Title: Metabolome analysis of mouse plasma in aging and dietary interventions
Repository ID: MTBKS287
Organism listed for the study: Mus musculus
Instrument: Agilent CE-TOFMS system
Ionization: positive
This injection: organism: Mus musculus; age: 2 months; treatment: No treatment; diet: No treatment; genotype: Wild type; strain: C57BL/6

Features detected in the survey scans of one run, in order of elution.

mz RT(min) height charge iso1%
162.995 31.23 3.8e3 - -
65.790 31.24 1.2e4 - -
116.996 31.27 5.3e3 - -
425.219 31.28 6.6e3 - -
162.990 31.28 4.2e3 - -
67.176 31.28 3.2e3 - -
165.009 31.29 3.0e3 - -
68.072 31.29 2.7e3 - -
297.245 31.29 2.5e3 - -
67.384 31.30 2.5e3 - -
66.842 31.31 3.6e3 - -
65.977 31.32 8.7e3 - -
66.691 31.32 4.1e3 - -
64.017 31.32 2.6e3 - -
377.322 31.34 2.9e3 - -
66.314 31.35 6.8e3 - -
93.050 31.35 3.6e3 - -
87.081 31.35 2.7e3 - -
135.028 31.38 3.8e3 - -
66.296 31.39 6.8e3 - -
107.072 31.40 3.0e3 - -
425.213 31.41 6.3e3 - -
66.955 31.41 3.0e3 - -
385.291 31.43 2.7e3 - -
162.995 31.44 3.6e3 - -
97.211 31.44 2.4e3 - -
66.362 31.45 5.9e3 - -
66.794 31.47 3.7e3 - -
385.298 31.48 2.5e3 - -
67.214 31.49 3.1e3 - -
117.010 31.50 2.8e3 - -
165.008 31.50 2.7e3 - -
66.253 31.51 7.7e3 - -
162.991 31.53 3.8e3 - -
137.032 31.53 2.8e3 - -
84.962 31.54 2.9e3 - -
66.182 31.55 1.2e4 - -
135.028 31.57 3.9e3 - -
107.072 31.57 3.6e3 - -
66.024 31.58 8.8e3 - -
